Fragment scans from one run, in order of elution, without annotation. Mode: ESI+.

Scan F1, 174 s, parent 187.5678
INTENSE (>50%): 176.059 / 175.041 / 121.066
MODERATE (10-50%): 167.054 / 89.016 / 153.857 / 166.064 / 139.076 / 129.027 / 130.028 / 93.070 / 140.078 / 94.043 / 116.031 / 158.043 / 160.993 / 95.050 / 163.009 / 177.020
FAINT (<10%): 176.119 / 169.044 / 147.006 / 175.102

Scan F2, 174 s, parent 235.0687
INTENSE (>50%): 211.006 / 175.041 / 139.077 / 229.019 / 121.064
MODERATE (10-50%): 194.000 / 136.952 / 230.017 / 184.043 / 128.110 / 170.994 / 171.978 / 93.069 / 134.996 / 91.050 / 199.140 / 210.970 / 212.944 / 217.194 / 116.958 / 206.981 / 104.105 / 231.056 / 95.048 / 192.997 / 195.943 / 201.145 / 209.960 / 228.984 / 152.936 / 180.977 / 193.234 / 175.223
FAINT (<10%): 178.982 / 77.972

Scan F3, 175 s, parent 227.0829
INTENSE (>50%): 176.059
MODERATE (10-50%): 167.053 / 213.045 / 121.066
FAINT (<10%): 177.025 / 227.082 / 195.033 / 103.053 / 95.046 / 159.010 / 107.024 / 177.063 / 158.050 / 116.030 / 178.054 / 122.068 / 125.038 / 136.039 / 145.935 / 201.058 / 196.002 / 132.030 / 154.042 / 146.041 / 167.090 / 117.033 / 160.018 / 173.061 / 138.045 / 215.020 / 111.025 / 178.018 / 82.019 / 89.012 / 106.015 / 169.021

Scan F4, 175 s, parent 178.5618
INTENSE (>50%): 176.059
MODERATE (10-50%): 121.063 / 167.057 / 116.029 / 139.073 / 148.044 / 125.036 / 132.999 / 168.061 / 93.075 / 145.043 / 103.051 / 155.036
FAINT (<10%): 157.955 / 97.991 / 107.026 / 95.054 / 129.038 / 159.011 / 101.948 / 163.020 / 169.021 / 157.985 / 159.817 / 177.041

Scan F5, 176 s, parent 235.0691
INTENSE (>50%): 121.065 / 229.029 / 194.004 / 175.041 / 176.058 / 168.074 / 139.072 / 177.038 / 174.036 / 195.029
MODERATE (10-50%): 207.072 / 169.950 / 190.996 / 187.984 / 98.987 / 215.078 / 227.984 / 211.004 / 166.036 / 193.962 / 229.942 / 227.018 / 209.963 / 212.006 / 130.043 / 213.975 / 174.989 / 219.073 / 192.999 / 203.075 / 125.004 / 105.910 / 117.917

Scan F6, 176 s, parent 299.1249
INTENSE (>50%): 161.058
MODERATE (10-50%): 179.068 / 297.248 / 162.060
FAINT (<10%): 176.061 / 258.247 / 180.056 / 172.011 / 203.872 / 239.251 / 283.268 / 121.061 / 265.245 / 281.134 / 122.074 / 164.169 / 217.056 / 180.013 / 196.032 / 263.132 / 195.126 / 297.292 / 249.059 / 274.974 / 173.836 / 202.077 / 276.298 / 258.061 / 271.970

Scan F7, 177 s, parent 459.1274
INTENSE (>50%): 327.058 / 359.037 / 283.003 / 345.066 / 251.011 / 191.902 / 457.127 / 177.025 / 313.209
MODERATE (10-50%): 244.080 / 361.065 / 338.833 / 405.910 / 215.026 / 122.923 / 265.001 / 125.133 / 337.090 / 346.065 / 284.017 / 204.961 / 308.037 / 425.235 / 419.096 / 181.068 / 195.941 / 362.082 / 363.073 / 282.014 / 307.145 / 389.078 / 160.998 / 309.040 / 310.057 / 278.201 / 343.029

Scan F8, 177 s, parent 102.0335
INTENSE (>50%): 88.022 / 99.534 / 97.525 / 97.029 / 90.524
MODERATE (10-50%): 89.375 / 88.085

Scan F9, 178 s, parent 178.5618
INTENSE (>50%): 176.060 / 105.030 / 129.043 / 88.014 / 137.047 / 168.048 / 167.054 / 116.027 / 93.070 / 135.923 / 161.056
MODERATE (10-50%): 103.051 / 138.029 / 121.065 / 152.079 / 155.063 / 151.003 / 177.059 / 138.045 / 169.047 / 109.070 / 177.027 / 144.006 / 162.064 / 167.844 / 98.019

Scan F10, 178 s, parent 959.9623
INTENSE (>50%): 959.961
MODERATE (10-50%): 373.766 / 281.050 / 646.298 / 562.784 / 738.864 / 805.967 / 725.186 / 940.958 / 825.972 / 668.686 / 902.016 / 902.352 / 525.952 / 941.013 / 661.334 / 492.151 / 157.077 / 389.921 / 240.934 / 676.941 / 698.981 / 957.993 / 688.879 / 510.372 / 745.108 / 509.201
FAINT (<10%): 862.400

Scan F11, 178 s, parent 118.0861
INTENSE (>50%): 118.086
MODERATE (10-50%): 113.969 / 111.971 / 98.509
FAINT (<10%): 95.591

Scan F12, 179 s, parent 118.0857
INTENSE (>50%): 118.086
MODERATE (10-50%): 107.518

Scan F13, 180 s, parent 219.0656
INTENSE (>50%): 176.059 / 161.058 / 123.042
MODERATE (10-50%): 151.007 / 96.035 / 107.026 / 168.045 / 179.067 / 191.060 / 91.052 / 167.050 / 177.064 / 169.042 / 82.026 / 197.014 / 119.029 / 195.028 / 111.022 / 160.985 / 215.021
FAINT (<10%): 79.061

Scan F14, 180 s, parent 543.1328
INTENSE (>50%): 317.069
MODERATE (10-50%): 299.058 / 421.094 / 197.010 / 177.022 / 318.073 / 498.498 / 335.079 / 396.999 / 510.500 / 160.987 / 337.103 / 372.015 / 442.297 / 179.001 / 280.807 / 451.489 / 216.038 / 319.078 / 519.009 / 278.072 / 286.930 / 336.088 / 420.917 / 198.011 / 507.503
FAINT (<10%): 319.933 / 320.349 / 366.073 / 319.027 / 321.072 / 338.109 / 509.998 / 484.218 / 418.148 / 423.077

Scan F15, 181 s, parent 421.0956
INTENSE (>50%): 319.047 / 299.062 / 160.991 / 178.999
MODERATE (10-50%): 335.079 / 197.011 / 318.072 / 215.023 / 317.073 / 199.053 / 245.031 / 371.046 / 316.000 / 336.075 / 229.029 / 302.041 / 179.027 / 215.046 / 314.272 / 194.973 / 382.040 / 258.943 / 314.995 / 335.027 / 370.165 / 105.033 / 319.805 / 205.012 / 320.032 / 391.080 / 303.009 / 320.061 / 159.137 / 297.100 / 325.110 / 373.232

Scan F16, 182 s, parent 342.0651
INTENSE (>50%): 160.992 / 197.008 / 179.005 / 274.918 / 133.085 / 135.044 / 219.056 / 215.019 / 304.090 / 340.170
MODERATE (10-50%): 163.081 / 274.085 / 105.034 / 283.020 / 302.121 / 237.065 / 180.010 / 208.060 / 220.034 / 319.044 / 196.030 / 317.010 / 317.066 / 295.080 / 294.983 / 270.032 / 264.081 / 326.024 / 340.269 / 205.075 / 318.016 / 318.072 / 319.005 / 321.047 / 313.093 / 299.187

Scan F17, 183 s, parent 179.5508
INTENSE (>50%): 161.056 / 139.984 / 163.009 / 139.077 / 176.061 / 101.095
MODERATE (10-50%): 142.007 / 121.066 / 167.088 / 177.022 / 164.893
FAINT (<10%): 162.974

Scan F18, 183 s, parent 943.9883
INTENSE (>50%): 943.988
MODERATE (10-50%): 647.233 / 419.906 / 157.079 / 316.964 / 559.365 / 536.744 / 294.993 / 260.918 / 832.946 / 550.911 / 687.940 / 867.943 / 385.084 / 941.494 / 624.868 / 761.366
FAINT (<10%): 790.990 / 763.771 / 837.312 / 664.948 / 584.730 / 695.092 / 754.006 / 314.188 / 837.433 / 841.044

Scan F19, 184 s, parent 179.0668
INTENSE (>50%): 176.064 / 107.022 / 167.053 / 125.037
MODERATE (10-50%): 133.074 / 121.072 / 161.061 / 147.979 / 105.043 / 163.132 / 139.080 / 179.070 / 81.943

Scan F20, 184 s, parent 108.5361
INTENSE (>50%): 98.513
MODERATE (10-50%): 98.017 / 87.001 / 89.730 / 98.667
FAINT (<10%): 102.499 / 99.274 / 97.529

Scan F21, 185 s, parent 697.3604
INTENSE (>50%): 697.362
MODERATE (10-50%): 223.099 / 609.082 / 319.204 / 255.087 / 475.127 / 293.680 / 405.961 / 443.104 / 331.174 / 576.682 / 334.049 / 295.034 / 591.252 / 575.084 / 220.092 / 506.875 / 523.388 / 694.395 / 586.212 / 681.438 / 339.232 / 387.111 / 607.023 / 693.405
FAINT (<10%): 593.100 / 655.213 / 391.044 / 502.052

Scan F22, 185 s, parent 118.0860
INTENSE (>50%): 118.085
MODERATE (10-50%): 118.109 / 117.958

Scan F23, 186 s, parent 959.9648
INTENSE (>50%): 959.966
MODERATE (10-50%): 957.972 / 950.023 / 665.051 / 673.965 / 720.067 / 789.968 / 877.092 / 681.547 / 723.833 / 771.758 / 261.985 / 832.068 / 657.969 / 370.942 / 500.806 / 631.001 / 339.690 / 752.212 / 752.403 / 792.943 / 660.838 / 765.140 / 770.809 / 938.880 / 407.373 / 747.796 / 951.733 / 782.810
FAINT (<10%): 558.886 / 952.114 / 612.881 / 952.200 / 551.070

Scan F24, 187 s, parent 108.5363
INTENSE (>50%): 88.951 / 105.036 / 90.947
MODERATE (10-50%): 87.006

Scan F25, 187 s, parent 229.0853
INTENSE (>50%): 151.040
MODERATE (10-50%): 129.088 / 125.024 / 163.942 / 90.983 / 145.931 / 169.049 / 204.964 / 143.994 / 213.045

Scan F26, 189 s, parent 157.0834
INTENSE (>50%): 157.084
MODERATE (10-50%): 135.056 / 147.025 / 129.102 / 147.057
FAINT (<10%): 113.038 / 113.965 / 123.035 / 97.992 / 138.027 / 141.061 / 155.036

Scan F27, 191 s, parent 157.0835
INTENSE (>50%): 157.086
MODERATE (10-50%): 125.030 / 147.033 / 130.086 / 106.993
FAINT (<10%): 138.041 / 126.142

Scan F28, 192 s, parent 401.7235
INTENSE (>50%): 177.099 / 382.746 / 394.208 / 382.226 / 89.059 / 284.054 / 393.711 / 274.138 / 238.052 / 222.141 / 151.091 / 152.060 / 303.135 / 133.084 / 87.043 / 153.052 / 195.090 / 375.193 / 376.206 / 393.211 / 359.243 / 282.135 / 287.142
MODERATE (10-50%): 250.054 / 347.157 / 173.077 / 219.117 / 269.066 / 273.099 / 349.198 / 318.161 / 296.200 / 354.223 / 177.022 / 305.157 / 281.037

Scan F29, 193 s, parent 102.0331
INTENSE (>50%): 100.034 / 79.016
MODERATE (10-50%): 88.024 / 88.004
FAINT (<10%): 80.928

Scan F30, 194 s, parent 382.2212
INTENSE (>50%): 330.093 / 232.134 / 89.062 / 331.214 / 341.058 / 145.079 / 161.061 / 235.998 / 87.043 / 140.078 / 254.133 / 169.127 / 144.080 / 342.348 / 177.112 / 363.154 / 358.043 / 233.085 / 278.105 / 310.152 / 90.064 / 221.138 / 262.091 / 333.711 / 133.081 / 237.001
MODERATE (10-50%): 188.126 / 246.075 / 364.318 / 209.022 / 277.092

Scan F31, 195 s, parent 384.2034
INTENSE (>50%): 384.206 / 225.108 / 333.414 / 133.088 / 90.066 / 293.050 / 205.058 / 285.121
MODERATE (10-50%): 210.116 / 157.087 / 89.061 / 373.217 / 234.063 / 254.142 / 198.117 / 281.044 / 323.227 / 330.914 / 382.180 / 183.996 / 279.862 / 335.078 / 359.255 / 257.050 / 179.004 / 177.110 / 323.095 / 366.358
FAINT (<10%): 306.035

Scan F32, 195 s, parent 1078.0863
INTENSE (>50%): 157.082
MODERATE (10-50%): 158.082 / 133.088 / 944.013 / 832.860 / 679.152 / 154.099 / 144.001 / 772.748 / 719.843 / 1002.896
FAINT (<10%): 834.841 / 871.890 / 154.052 / 881.965 / 480.194 / 516.869 / 526.440 / 861.537 / 908.766 / 910.547 / 925.303 / 964.441 / 691.826 / 744.528 / 535.028 / 576.793 / 427.148 / 812.992 / 914.186 / 578.914

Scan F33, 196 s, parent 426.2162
INTENSE (>50%): 426.211
MODERATE (10-50%): 230.114 / 415.725 / 252.128 / 283.030 / 338.113 / 272.905 / 299.064 / 319.151 / 423.708 / 186.081 / 340.060 / 385.006 / 403.798 / 173.074 / 417.749 / 157.082 / 274.187 / 295.079 / 340.174 / 389.199 / 343.371 / 415.235 / 98.044 / 349.187 / 367.104 / 368.805 / 324.941 / 417.246

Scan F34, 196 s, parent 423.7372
INTENSE (>50%): 415.251 / 338.182 / 415.246 / 171.142 / 155.065 / 335.165 / 251.083 / 130.884 / 291.185 / 263.151 / 340.042 / 252.130 / 232.133 / 133.086 / 383.117 / 227.036 / 337.185 / 121.064 / 173.158 / 182.989 / 354.178 / 375.208 / 263.271 / 303.917 / 404.221
MODERATE (10-50%): 129.050 / 303.145 / 199.075 / 385.229 / 393.210 / 415.737 / 160.897 / 272.882 / 177.115 / 209.022

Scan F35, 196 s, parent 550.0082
INTENSE (>50%): 531.504 / 371.176 / 526.995 / 200.866
MODERATE (10-50%): 527.504 / 386.060 / 538.495 / 541.022 / 93.012 / 141.002 / 337.101 / 526.481 / 527.994 / 369.925 / 441.499 / 237.056 / 520.636 / 527.488 / 222.960 / 177.054 / 179.014 / 231.170 / 248.911 / 275.024 / 519.501 / 531.997 / 388.933 / 446.517 / 531.648 / 115.960 / 360.073 / 453.954 / 261.030 / 505.095 / 295.079 / 328.034

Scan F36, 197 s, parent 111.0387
INTENSE (>50%): 87.002 / 102.033 / 88.036 / 96.010 / 99.012 / 88.021

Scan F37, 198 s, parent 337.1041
INTENSE (>50%): 337.103
MODERATE (10-50%): 85.106 / 312.745 / 303.238 / 160.990 / 175.144 / 250.992 / 218.867 / 215.198 / 243.037 / 107.082 / 261.059 / 131.977 / 316.023 / 283.914
FAINT (<10%): 216.150 / 218.888 / 296.042 / 229.099 / 277.257

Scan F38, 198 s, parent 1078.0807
INTENSE (>50%): 157.085
MODERATE (10-50%): 732.206 / 503.024 / 921.998 / 944.975 / 656.833 / 505.189 / 943.984 / 154.091 / 209.025
FAINT (<10%): 790.829 / 509.277 / 206.081 / 760.813 / 620.666 / 512.080 / 955.601

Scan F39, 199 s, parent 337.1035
INTENSE (>50%): 337.103
MODERATE (10-50%): 207.029 / 209.998 / 318.136 / 151.071 / 317.066 / 168.033 / 255.236 / 108.042 / 296.090 / 269.024 / 292.880 / 313.209 / 217.024 / 283.003
FAINT (<10%): 236.056 / 277.045

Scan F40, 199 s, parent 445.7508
INTENSE (>50%): 133.084 / 437.229 / 274.141 / 393.206 / 83.090 / 435.765 / 147.049 / 445.757 / 353.031 / 141.165 / 342.948 / 111.047 / 276.149 / 89.057 / 215.090 / 163.093 / 129.055 / 434.753 / 279.150 / 302.065 / 303.158
MODERATE (10-50%): 391.190 / 337.703 / 437.731 / 218.103 / 406.158 / 443.782 / 219.114 / 327.149 / 405.333 / 364.948 / 401.966 / 409.024 / 178.111 / 376.959 / 402.839

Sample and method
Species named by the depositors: Homo sapiens
Mass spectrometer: maXis
Sample: material: personal beauty product; method: UPLC-Q-TOF maXis positive mode
Study: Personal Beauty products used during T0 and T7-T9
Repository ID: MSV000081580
